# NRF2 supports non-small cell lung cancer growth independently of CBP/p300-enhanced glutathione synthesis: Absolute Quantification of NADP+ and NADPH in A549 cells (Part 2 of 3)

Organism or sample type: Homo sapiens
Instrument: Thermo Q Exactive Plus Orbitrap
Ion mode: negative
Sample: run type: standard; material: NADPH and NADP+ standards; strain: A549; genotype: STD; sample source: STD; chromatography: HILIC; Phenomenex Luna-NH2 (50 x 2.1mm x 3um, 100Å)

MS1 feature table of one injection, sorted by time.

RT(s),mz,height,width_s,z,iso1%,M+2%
104,297.243,2.6e4,4,-,-,-
105,202.978,8.3e4,11,-,-,-
105,126.997,4.3e4,2,-,-,-
105,141.011,3.3e5,4,-,-,-
105,192.965,4.3e4,5,-,-,-
105,71.036,3.4e4,18,-,-,-
105,396.983,2.9e4,12,-,-,-
106,141.026,6.6e4,8,-,-,-
106,94.981,8.8e5,7,-,-,-
106,155.947,7.8e5,3,-,-,-
106,93.035,3.9e4,10,-,-,-
106,163.040,3.6e4,4,-,-,-
106,76.970,3.1e5,2,-,-,-
106,157.054,5.6e4,3,-,-,-
107,174.985,5.0e4,5,-,-,-
107,299.015,4.1e4,3,-,-,-
107,215.995,3.2e4,11,-,-,-
107,200.125,2.9e4,4,-,-,-
107,146.961,2.7e4,3,-,-,-
107,73.030,4.7e5,3,-,-,-
107,172.081,3.8e5,15,-,-,-
107,126.997,5.4e4,4,-,-,-
107,217.034,5.0e4,9,-,-,-
107,216.975,4.5e4,9,-,-,-
107,141.000,4.3e4,14,-,-,-
107,160.008,3.3e4,48,-,-,-
107,76.970,3.1e5,2,-,-,-
107,61.021,7.8e4,3,-,-,-
107,172.103,5.3e4,6,-,-,-
108,221.046,3.0e4,4,-,-,-
108,185.118,2.7e4,4,-,-,-
108,132.982,1.1e6,3,-,-,-
108,216.970,6.7e4,3,-,-,-
108,562.960,6.6e4,3,-,-,-
108,603.961,3.3e4,5,-,-,-
108,177.019,2.8e4,3,-,-,-
108,293.946,2.6e4,6,-,-,-
108,157.124,1.2e5,117,-,-,-
108,154.955,4.6e4,4,-,-,-
108,217.038,4.5e4,4,-,-,-
108,210.977,3.2e4,12,-,-,-
108,293.892,3.2e4,3,-,-,-
108,539.323,3.0e4,8,-,-,-
108,122.023,2.8e4,13,-,-,-
108,115.031,2.6e4,8,-,-,-
109,247.041,3.9e4,27,-,-,-
109,94.981,9.4e5,6,-,-,-
109,242.980,4.5e4,17,-,-,-
109,149.046,2.9e4,15,-,-,-
109,209.154,2.7e4,3,-,-,-
109,155.947,7.1e5,1,-,-,-
109,202.978,1.0e5,8,-,-,-
109,261.186,3.9e4,7,-,-,-
109,203.001,3.5e4,6,-,-,-
110,141.012,3.9e5,12,-,-,-
110,76.970,3.2e5,4,-,-,-
110,216.956,3.2e4,2,-,-,-
110,650.952,3.1e4,1,-,-,-
110,285.026,3.1e4,6,-,-,-
110,132.996,3.0e4,2,-,-,-
110,352.929,2.8e4,11,-,-,-
110,158.064,2.7e4,5,-,-,-
110,66.012,2.7e4,2,-,-,-
110,213.150,2.8e4,13,-,-,-
110,249.970,2.6e4,3,-,-,-
110,204.026,2.6e4,4,-,-,-
110,73.030,4.6e5,2,-,-,-
110,172.110,3.1e4,13,-,-,-
110,174.059,2.7e4,4,-,-,-
110,379.989,3.5e4,7,-,-,-
110,241.217,3.2e4,7,-,-,-
110,160.912,3.0e4,5,-,-,-
111,155.947,8.0e5,2,-,-,-
111,155.002,2.3e5,5,-,-,-
111,199.988,1.2e5,49,-,-,-
111,157.054,4.8e4,4,-,-,-
111,161.981,3.7e4,22,-,-,-
111,362.982,3.4e4,21,-,-,-
111,175.047,2.8e4,18,-,-,-
111,297.243,2.6e4,10,-,-,-
111,217.030,4.8e4,4,-,-,-
111,236.185,4.1e4,8,-,-,-
111,375.017,3.5e4,3,-,-,-
111,480.957,4.3e4,10,-,-,-
111,383.014,3.4e4,4,-,-,-
112,132.982,1.2e6,4,-,-,-
112,299.013,6.8e4,2,-,-,-
112,537.344,4.3e4,30,-,-,-
112,103.040,3.7e4,23,-,-,-
112,223.001,3.6e4,39,-,-,-
112,546.019,3.5e4,4,-,-,-
112,286.995,3.4e4,19,-,-,-
112,109.041,2.7e4,9,-,-,-
112,73.030,4.9e5,10,-,-,-
112,174.985,4.6e4,4,-,-,-
112,172.103,4.9e4,6,-,-,-
112,126.997,4.6e4,5,-,-,-
112,201.979,4.0e4,13,-,-,-
112,149.061,3.2e4,4,-,-,-
112,312.172,2.7e4,4,-,-,-
113,172.081,2.9e5,8,-,-,-
113,217.034,5.2e4,4,-,-,-
113,242.176,3.4e4,5,-,-,-
113,236.166,3.2e4,6,-,-,-
113,199.107,3.0e4,3,-,-,-
113,217.091,2.8e4,4,-,-,-
113,205.983,2.7e4,4,-,-,-
113,182.013,2.7e4,4,-,-,-
113,80.917,7.6e4,58,-,-,-
113,568.949,6.0e4,6,-,-,-
113,208.065,4.5e4,28,-,-,-
113,60.993,3.3e4,9,-,-,-
113,114.056,3.2e4,5,-,-,-
113,74.033,3.2e4,2,-,-,-
113,175.040,3.1e4,3,-,-,-
113,217.107,2.8e4,1,-,-,-
113,157.054,6.9e4,4,-,-,-
113,188.035,4.8e4,6,-,-,-
114,132.982,1.2e6,3,1,4,-
114,525.344,3.4e4,13,-,-,-
114,85.030,3.1e4,12,-,-,-
114,525.308,2.9e4,10,-,-,-
114,94.981,9.0e5,3,-,-,-
114,76.970,3.3e5,2,-,-,-
114,174.985,5.8e4,2,-,-,-
114,248.080,4.8e4,6,-,-,-
114,131.072,2.7e4,2,-,-,-
114,510.967,2.7e4,5,-,-,-
114,155.947,9.0e5,4,-,-,-
114,172.082,2.8e5,3,-,-,-
114,382.013,1.2e5,61,-,-,-
114,207.030,3.9e4,17,-,-,-
114,127.007,3.8e4,5,-,-,-
114,217.049,3.7e4,2,-,-,-
114,310.956,3.3e4,22,-,-,-
114,278.930,3.2e4,2,-,-,-
115,217.029,5.5e4,3,-,-,-
115,385.002,2.8e4,11,-,-,-
115,293.892,3.3e4,7,-,-,-
115,194.955,3.3e4,6,-,-,-
116,141.012,3.3e5,10,-,-,-
116,524.983,1.1e5,32,-,-,-
116,600.970,4.5e4,11,-,-,-
116,641.955,3.5e4,3,-,-,-
116,221.046,2.6e4,3,-,-,-
116,240.151,4.3e4,10,-,-,-
116,102.056,4.2e4,52,-,-,-
116,126.997,4.0e4,4,-,-,-
116,125.043,3.4e4,10,-,-,-
116,234.928,3.2e4,7,-,-,-
116,95.025,3.0e4,4,-,-,-
116,151.040,2.9e4,3,-,-,-
116,137.025,2.8e4,13,-,-,-
116,192.911,2.7e4,10,-,-,-
116,132.982,1.3e6,2,-,-,-
116,264.946,5.8e4,25,-,-,-
116,293.945,3.4e4,3,-,-,-
116,161.046,3.2e4,31,-,-,-
116,115.031,3.2e4,6,-,-,-
117,172.101,6.2e4,13,-,-,-
117,802.951,4.5e4,10,-,-,-
117,261.186,3.4e4,12,-,-,-
117,703.007,3.3e4,3,-,-,-
117,498.315,3.2e4,17,-,-,-
117,173.001,2.8e4,4,-,-,-
117,157.994,2.8e4,10,-,-,-
117,76.970,3.0e5,3,-,-,-
117,216.983,1.1e5,27,-,-,-
117,202.978,1.0e5,12,-,-,-
117,217.995,5.6e4,33,-,-,-
117,141.030,4.4e4,9,-,-,-
117,216.968,4.2e4,5,-,-,-
117,435.276,3.3e4,3,-,-,-
117,209.154,2.8e4,10,-,-,-
117,132.982,1.4e6,1,-,-,-
117,172.081,2.7e5,5,-,-,-
117,158.046,8.4e4,124,-,-,-
117,157.054,4.9e4,3,-,-,-
117,492.964,3.5e4,7,-,-,-
117,467.302,2.6e4,2,-,-,-
117,720.949,6.7e4,16,-,-,-
117,460.989,5.7e4,5,-,-,-
117,217.033,5.5e4,1,-,-,-
117,603.961,3.7e4,11,-,-,-
117,427.018,2.9e4,5,-,-,-
117,630.947,2.8e4,3,-,-,-
117,149.046,2.7e4,13,-,-,-
118,61.021,6.6e4,4,-,-,-
118,443.983,5.4e4,22,-,-,-
118,223.029,3.6e4,5,-,-,-
118,217.090,3.2e4,4,-,-,-
118,65.016,2.8e4,3,-,-,-
118,216.901,2.7e4,7,-,-,-
118,126.997,4.5e4,3,-,-,-
118,105.020,2.8e4,4,-,-,-
118,141.013,3.1e5,2,-,-,-
118,136.975,5.5e4,55,-,-,-
118,217.036,4.7e4,2,-,-,-
118,71.036,3.2e4,16,-,-,-
118,217.107,3.1e4,3,-,-,-
119,154.954,5.5e4,15,-,-,-
119,459.000,5.5e4,5,-,-,-
119,116.973,5.2e4,13,-,-,-
119,77.970,3.3e4,6,-,-,-
119,182.983,2.8e4,8,-,-,-
119,217.050,4.3e4,6,-,-,-
119,115.077,3.4e4,6,-,-,-
119,138.934,3.1e4,5,-,-,-
119,155.002,2.4e5,10,-,-,-
119,235.083,4.8e4,10,-,-,-
119,627.019,4.6e4,5,-,-,-
119,171.139,3.6e4,39,-,-,-
119,159.066,3.4e4,9,-,-,-
119,236.185,3.4e4,3,-,-,-
119,191.035,3.2e4,9,-,-,-
119,213.150,2.8e4,4,-,-,-
120,554.371,4.4e4,6,-,-,-
120,105.961,2.8e4,4,-,-,-
120,744.912,2.7e4,3,-,-,-
120,217.027,8.6e4,8,-,-,-
120,217.033,6.4e4,4,-,-,-
120,216.977,5.8e4,10,-,-,-
120,428.964,5.0e4,9,-,-,-
120,299.024,4.0e4,3,-,-,-
120,224.120,3.4e4,11,-,-,-
120,223.029,3.1e4,4,-,-,-
120,132.982,1.4e6,3,-,-,-
120,201.979,3.9e4,6,-,-,-
120,117.056,3.1e4,7,-,-,-
120,216.916,3.0e4,5,-,-,-
121,76.970,3.5e5,3,-,-,-
121,157.054,5.7e4,6,-,-,-
121,118.030,2.8e4,30,-,-,-
121,442.980,3.2e5,34,-,-,-
121,178.986,2.1e5,52,-,-,-
121,60.020,6.3e4,4,-,-,-
121,192.959,6.3e4,25,-,-,-
121,126.997,4.1e4,15,-,-,-
121,641.955,3.9e4,2,-,-,-
121,525.344,3.6e4,16,-,-,-
121,203.001,3.6e4,20,-,-,-
121,156.978,3.1e4,4,-,-,-
121,62.986,2.8e4,15,-,-,-
121,221.155,2.6e4,5,-,-,-
122,155.947,9.1e5,7,-,-,-
122,218.999,7.5e5,49,-,-,-
122,538.999,3.2e5,45,-,-,-
122,496.988,1.4e5,45,1,19,-
122,518.966,8.6e4,20,-,-,-
122,301.002,4.6e4,19,-,-,-
122,574.968,3.7e4,11,-,-,-
122,71.036,3.3e4,2,-,-,-
122,158.064,2.9e4,7,-,-,-
122,194.982,2.7e4,3,-,-,-
122,517.004,2.6e4,4,-,-,-
122,74.025,2.6e4,4,-,-,-
122,510.967,2.6e4,4,-,-,-
122,199.107,2.6e4,4,-,-,-
122,208.935,4.1e5,107,-,-,-
122,204.983,1.0e5,35,-,-,-
122,696.988,4.8e4,12,-,-,-
122,172.104,3.4e4,4,-,-,-
122,192.965,2.8e4,16,-,-,-
122,454.271,2.7e4,2,-,-,-
122,225.997,2.6e4,4,-,-,-
122,94.981,9.1e5,3,-,-,-
122,76.970,3.2e5,2,-,-,-
122,210.932,1.8e5,104,-,-,-
122,414.985,1.7e5,31,-,-,-
122,572.974,4.4e4,12,-,-,-
122,236.105,3.7e4,7,-,-,-
122,87.045,3.6e4,10,-,-,-
122,662.908,3.5e4,8,-,-,-
122,159.066,3.5e4,4,-,-,-
122,160.008,3.1e4,8,-,-,-
122,234.928,3.0e4,5,-,-,-
122,435.276,2.7e4,2,-,-,-
123,141.013,3.2e5,4,-,-,-
123,302.999,1.3e5,38,-,-,-
123,216.980,9.0e4,38,-,-,-
123,556.943,4.2e4,22,-,-,-
123,241.217,3.3e4,7,-,-,-
123,73.030,5.0e5,4,-,-,-
123,176.997,1.0e5,39,-,-,-
123,158.989,4.6e4,24,-,-,-
123,527.323,3.4e4,37,-,-,-
123,65.015,1.2e6,3,-,-,-
123,175.996,3.7e5,57,-,-,-
123,155.002,2.5e5,4,-,-,-
123,217.045,4.3e4,4,-,-,-
123,216.936,3.7e4,4,-,-,-
123,207.030,3.5e4,9,-,-,-
124,217.023,1.0e5,34,-,-,-
124,155.947,9.4e5,3,-,-,-
124,135.971,7.5e5,2,-,-,-
124,201.979,4.0e4,25,-,-,-
124,578.992,4.0e4,18,-,-,-
124,513.308,3.0e4,12,-,-,-
124,129.031,2.8e4,2,-,-,-
124,94.981,9.7e5,4,-,-,-
124,83.025,3.4e5,9,-,-,-
124,376.998,1.3e5,24,-,-,-
124,202.978,1.0e5,11,-,-,-
124,540.002,6.2e4,29,-,-,-
124,364.969,6.1e4,25,-,-,-
124,174.985,5.8e4,5,-,-,-
124,217.073,5.5e4,5,-,-,-
124,352.929,4.0e4,25,-,-,-
124,172.994,3.8e4,9,-,-,-
124,221.999,1.9e5,37,-,-,-
124,301.011,1.1e5,45,-,-,-
124,189.008,8.4e4,33,-,-,-
124,209.934,5.9e4,20,-,-,-
124,138.988,5.8e4,24,-,-,-
124,207.983,3.2e4,11,-,-,-
124,173.962,2.8e4,11,-,-,-
124,217.050,2.7e4,5,-,-,-
125,154.941,7.0e4,10,-,-,-
125,76.970,3.4e5,5,-,-,-
125,237.992,3.0e4,3,-,-,-
125,188.952,2.7e4,15,-,-,-
125,109.041,2.7e4,18,-,-,-
125,73.030,4.7e5,2,1,5,-
125,136.937,4.2e5,30,-,-,-
125,269.013,5.8e4,26,-,-,-
125,377.989,3.5e4,7,-,-,-
125,175.039,3.1e4,6,-,-,-
125,523.021,2.8e4,13,-,-,-
125,236.166,2.6e4,4,-,-,-
126,532.982,3.0e5,27,1,18,-
126,224.993,2.3e5,47,-,-,-
126,614.985,1.8e5,28,1,21,-
126,559.952,4.0e4,4,-,-,-
126,714.933,3.9e4,25,-,-,-
126,796.936,3.9e4,19,-,-,-
126,480.957,3.6e4,10,-,-,-
126,624.931,3.4e4,4,-,-,-
126,205.983,3.3e4,6,-,-,-
126,98.025,3.0e4,6,-,-,-
126,546.020,2.9e4,3,-,-,-
126,294.889,2.7e4,3,-,-,-
126,172.111,2.6e4,9,-,-,-
126,360.977,1.3e6,34,1,11,-
126,456.996,1.3e6,34,1,14,-
126,381.009,1.0e6,72,-,-,-
126,141.023,3.4e5,323,-,-,-
126,360.017,8.0e4,25,-,-,-
126,184.010,7.8e4,39,-,-,-
126,210.977,5.2e4,3,-,-,-
126,365.032,4.5e4,6,-,-,-
126,379.989,3.7e4,17,-,-,-
126,191.035,3.2e4,5,-,-,-
126,435.276,3.1e4,15,-,-,-
126,517.004,3.0e4,12,-,-,-
126,209.045,2.8e4,15,-,-,-
126,506.970,2.6e4,3,-,-,-
126,155.947,9.5e5,2,-,-,-
126,650.980,3.2e4,7,-,-,-
126,238.990,3.0e4,4,-,-,-
126,382.982,2.9e4,8,-,-,-
126,143.108,2.7e4,5,-,-,-
127,73.030,4.6e5,2,-,-,-
127,135.971,7.8e5,3,-,-,-
127,539.323,3.9e4,26,-,-,-
127,223.029,2.8e4,3,-,-,-
127,272.922,2.8e4,3,-,-,-
127,157.036,8.7e4,18,-,-,-
127,174.985,5.9e4,2,-,-,-
127,103.040,4.7e4,8,-,-,-
127,157.054,4.5e4,11,-,-,-
128,202.980,8.8e4,2,-,-,-
128,396.983,4.0e4,28,-,-,-
128,142.018,3.1e4,5,-,-,-
128,83.025,3.1e5,11,-,-,-
128,192.964,2.6e4,3,-,-,-
129,132.982,1.5e6,6,-,-,-
129,155.947,9.7e5,2,-,-,-
129,143.021,3.9e5,46,-,-,-
129,359.015,3.4e5,35,-,-,-
129,172.081,2.6e5,8,-,-,-
129,172.950,4.2e4,6,-,-,-
129,572.975,3.6e4,18,-,-,-
129,182.983,2.8e4,7,-,-,-
129,135.971,7.9e5,7,-,-,-
129,90.972,1.9e5,55,-,-,-
129,176.989,6.8e4,51,-,-,-
129,449.291,4.3e4,43,-,-,-
129,383.015,2.7e4,11,-,-,-
129,76.970,3.4e5,2,-,-,-
129,207.030,3.6e4,3,-,-,-
130,217.020,1.4e5,43,-,-,-
130,172.100,4.4e4,3,-,-,-
130,802.952,3.7e4,18,-,-,-
130,194.955,2.7e4,7,-,-,-
130,94.981,9.8e5,3,-,-,-
130,216.992,8.3e5,48,-,-,-
130,378.985,2.8e5,32,-,-,-
130,236.992,2.0e5,37,1,18,-
130,219.999,1.5e5,41,-,-,-
130,638.946,9.3e4,29,-,-,-
